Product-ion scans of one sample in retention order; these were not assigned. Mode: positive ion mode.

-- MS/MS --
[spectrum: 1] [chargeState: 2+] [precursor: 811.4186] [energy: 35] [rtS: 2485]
# peak_mz,I
666.184,148
679.852,126
680.476,668
722.792,144
736.731,1000
737.503,390
788.564,284
794.028,94
1066.425,112
1165.590,237

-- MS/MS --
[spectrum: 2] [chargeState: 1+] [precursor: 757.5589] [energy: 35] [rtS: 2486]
# peak_mz,I
295.734,163
308.107,382
478.563,1000
479.499,190
496.535,807
497.468,888
500.051,197
501.702,828
659.419,223
741.895,331

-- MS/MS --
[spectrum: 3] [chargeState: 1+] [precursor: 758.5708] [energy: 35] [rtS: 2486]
# peak_mz,I
305.323,69
443.310,32
451.214,60
474.305,71
478.415,177
496.109,317
502.402,1000
520.019,61
577.604,56
742.424,148

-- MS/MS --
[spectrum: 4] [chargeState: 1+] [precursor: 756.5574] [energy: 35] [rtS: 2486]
# peak_mz,I
478.420,625
500.362,1000
502.611,791
504.429,374
517.988,305
520.372,365
559.498,401
624.472,486
708.384,304
738.561,580

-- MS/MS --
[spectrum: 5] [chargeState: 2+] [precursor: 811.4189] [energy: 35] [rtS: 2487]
# peak_mz,I
666.179,110
680.251,492
680.975,161
722.871,137
736.812,1000
737.554,229
788.566,194
793.556,118
1164.564,91
1165.577,160

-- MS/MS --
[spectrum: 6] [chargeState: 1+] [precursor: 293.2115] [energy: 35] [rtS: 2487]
# peak_mz,I
169.152,47
171.180,130
257.233,42
275.181,1000

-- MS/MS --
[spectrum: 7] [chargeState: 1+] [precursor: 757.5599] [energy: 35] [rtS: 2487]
# peak_mz,I
377.299,295
476.317,352
478.269,480
479.322,712
496.699,343
500.463,1000
501.375,390
547.103,321
629.060,724
629.699,309

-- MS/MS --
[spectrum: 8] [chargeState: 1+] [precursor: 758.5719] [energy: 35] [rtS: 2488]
# peak_mz,I
476.356,166
478.299,439
496.305,984
502.487,1000
519.250,187
520.524,72
573.430,284
575.680,250
617.324,201
718.350,93

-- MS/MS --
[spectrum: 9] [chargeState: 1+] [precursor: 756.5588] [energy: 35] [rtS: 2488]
# peak_mz,I
483.350,162
494.463,260
496.361,458
500.322,1000
502.485,292
602.501,186
609.596,153
615.637,186
699.310,178
729.478,150

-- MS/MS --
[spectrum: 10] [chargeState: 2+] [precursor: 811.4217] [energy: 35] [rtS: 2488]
# peak_mz,I
666.389,161
680.246,520
680.984,170
722.817,156
736.787,1000
737.497,339
788.478,231
1066.326,99
1165.489,207
1222.553,114

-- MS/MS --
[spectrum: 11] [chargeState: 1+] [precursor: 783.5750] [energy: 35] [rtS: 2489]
# peak_mz,I
307.871,217
472.277,290
502.398,1000
503.448,478
520.505,744
521.395,554
600.569,179
652.463,171
724.658,948
765.369,153

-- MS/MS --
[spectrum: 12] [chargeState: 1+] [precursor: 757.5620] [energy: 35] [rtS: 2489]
# peak_mz,I
477.318,376
478.330,450
487.262,509
496.252,1000
500.302,715
501.313,679
520.572,529
614.277,623
626.979,559
715.676,331

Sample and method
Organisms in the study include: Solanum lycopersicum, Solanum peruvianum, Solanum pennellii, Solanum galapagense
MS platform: LTQ-FT (Thermo Fisher Scientific)
This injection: tissue: fruit; organism: Solanum peruvianum; cultivar: LA3858
Dataset: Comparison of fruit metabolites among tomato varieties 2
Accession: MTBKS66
